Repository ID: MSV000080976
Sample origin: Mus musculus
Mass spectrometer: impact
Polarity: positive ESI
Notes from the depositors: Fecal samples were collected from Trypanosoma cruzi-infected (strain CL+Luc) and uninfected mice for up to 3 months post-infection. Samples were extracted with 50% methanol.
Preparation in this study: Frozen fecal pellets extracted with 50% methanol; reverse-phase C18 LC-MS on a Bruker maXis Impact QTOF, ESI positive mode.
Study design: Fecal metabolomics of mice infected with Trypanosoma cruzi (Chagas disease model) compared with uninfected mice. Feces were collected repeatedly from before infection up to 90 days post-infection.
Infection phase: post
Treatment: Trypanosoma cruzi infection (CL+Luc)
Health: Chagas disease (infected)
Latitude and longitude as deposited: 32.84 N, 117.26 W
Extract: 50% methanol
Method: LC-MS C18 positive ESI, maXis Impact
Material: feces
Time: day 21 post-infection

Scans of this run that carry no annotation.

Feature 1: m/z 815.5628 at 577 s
strong (>30%): 815.563
medium (5-30%): 117.095 175.137 186.128 389.255 447.296 505.337 563.378 621.420 679.461 812.891 813.229 813.561 813.896

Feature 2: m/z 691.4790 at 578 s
strong (>30%): 87.048 117.095 133.090 157.126 175.136 389.251 447.291 505.333 563.374 621.425 639.395 679.458 688.127 688.458

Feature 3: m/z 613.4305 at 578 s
strong (>30%): 87.048 117.095 175.136 313.202 389.254 405.248 447.294 475.311 505.337 521.331 563.378 579.377 611.398 611.895

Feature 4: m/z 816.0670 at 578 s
strong (>30%): 816.065
medium (5-30%): 117.095 175.137 389.253 447.296 505.339 563.377 621.420 679.463 812.894 813.230 813.566 813.898 814.557

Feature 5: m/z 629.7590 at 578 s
strong (>30%): 629.758
medium (5-30%): 117.095 175.138 371.243 389.254 439.280 447.293 505.338 563.374 565.359 621.416 623.402 626.677 628.156

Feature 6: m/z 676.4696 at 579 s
strong (>30%): 115.080 117.095 175.136 447.294 673.450 673.710 673.782 673.957 674.117 674.210 674.458 674.704
medium (5-30%): 505.342 563.376

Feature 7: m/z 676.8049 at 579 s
strong (>30%): 117.095 175.137 447.293 673.450 673.783 673.954 674.119 674.205 674.458 674.710
medium (5-30%): 133.090 233.178 505.339 563.377

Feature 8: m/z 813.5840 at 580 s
strong (>30%): 99.085 117.095 157.126 175.136 186.128 233.179 389.254 447.295 505.337 563.379 621.420 679.462 737.498 795.547

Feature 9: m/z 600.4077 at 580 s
strong (>30%): 600.408
medium (5-30%): 117.095 389.253 447.296 505.336 563.386
weak (<5%): 361.224 395.253 409.268 419.264 424.271 453.289 535.350 593.389

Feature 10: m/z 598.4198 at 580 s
strong (>30%): 117.094 175.137 389.254 419.266 424.278 447.297 477.305 482.315 505.337 535.348 563.384 593.387 595.139 595.392

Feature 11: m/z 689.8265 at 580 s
strong (>30%): 117.095 175.137 389.253 447.288 505.332 563.376 687.453 687.789 688.124
medium (5-30%): 157.125 233.178 621.413 679.458 686.761

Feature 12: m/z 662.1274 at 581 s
strong (>30%): 115.080 117.094 133.090 157.125 175.136 233.178 389.256 447.293 505.331 563.378 621.418 658.771 659.106 659.439

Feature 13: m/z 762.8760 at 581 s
strong (>30%): 117.095 175.136 233.178 409.268 438.291 447.293 467.311 496.331 505.336 525.354 563.378 621.419 679.462 737.501

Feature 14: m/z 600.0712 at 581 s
strong (>30%): 600.071
medium (5-30%): 389.254 447.295 505.337 563.379
weak (<5%): 117.095 175.136 361.223 371.245 395.252 419.260 453.299 477.303 593.389

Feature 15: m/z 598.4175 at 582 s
strong (>30%): 117.094 157.127 175.136 313.197 361.220 389.249 424.274 447.291 477.302 505.335 535.348 563.377 593.383 595.146

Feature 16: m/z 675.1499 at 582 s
strong (>30%): 117.095 175.136 233.178 389.252 447.294 505.334 563.376 621.417 672.778 673.111 673.446
medium (5-30%): 87.049 157.128 483.308

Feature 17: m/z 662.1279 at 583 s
strong (>30%): 99.084 115.079 117.095 133.089 175.137 377.216 389.253 447.292 505.336 563.376 621.418 658.772 659.107 659.443

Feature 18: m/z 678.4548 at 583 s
strong (>30%): 678.455
medium (5-30%): 117.095 133.089 175.137 389.251 447.295 454.286 483.305 505.332 563.374 621.419 653.409 675.449 675.950

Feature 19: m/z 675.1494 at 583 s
strong (>30%): 117.095 175.136 389.253 447.294 505.335 672.776 673.109 673.448
medium (5-30%): 133.089 157.125 233.178 380.249 563.372 621.419

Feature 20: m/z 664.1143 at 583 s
strong (>30%): 664.113
medium (5-30%): 117.095 133.090 175.136 177.116 389.252 432.271 447.294 461.295 490.312 505.332 548.357 563.378 621.416

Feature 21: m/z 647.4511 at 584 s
strong (>30%): 99.085 115.079 117.095 157.125 175.137 389.251 439.282 447.294 505.333 621.417 623.394 644.100 644.427 644.771

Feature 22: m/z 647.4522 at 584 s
strong (>30%): 99.084 117.095 157.126 175.137 389.252 391.235 447.296 505.336 563.378 565.357 621.418 623.402 644.095 644.431

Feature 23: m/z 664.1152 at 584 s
strong (>30%): 664.114
medium (5-30%): 117.095 133.090 175.136 389.253 403.252 432.273 447.293 461.293 490.316 505.338 519.334 563.376 621.418

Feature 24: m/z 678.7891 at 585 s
strong (>30%): 678.789
medium (5-30%): 117.095 175.136 389.252 396.246 409.272 447.296 505.337 563.373 621.419 653.411 675.448 675.951 676.454

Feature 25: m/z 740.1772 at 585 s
strong (>30%): 99.085 117.095 133.089 157.126 175.136 447.281 505.330 563.378 621.424 679.457 736.486 736.817 737.153 737.497

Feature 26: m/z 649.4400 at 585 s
strong (>30%): 649.438
medium (5-30%): 117.095 175.136 389.252 391.234 410.260 438.285 439.282 447.295 468.301 505.337 563.377 621.422 623.405

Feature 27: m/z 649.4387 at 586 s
strong (>30%): 649.438
medium (5-30%): 117.096 175.136 389.254 391.230 409.269 410.260 439.281 447.295 468.304 505.337 563.379 621.420 623.398

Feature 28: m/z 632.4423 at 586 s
strong (>30%): 117.095 157.126 175.138 389.254 447.292 505.335 563.376 621.416 629.424 629.754 630.088
medium (5-30%): 115.078 446.288 463.289

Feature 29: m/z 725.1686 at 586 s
strong (>30%): 117.095 133.091 157.127 175.137 721.485 721.740 721.809 721.987 722.144 722.483 722.814
medium (5-30%): 99.083 447.293 722.245

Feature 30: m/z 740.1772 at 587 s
strong (>30%): 99.085 117.095 133.090 157.127 175.136 447.289 505.334 563.374 621.416 679.461 736.485 736.817 737.160 737.495
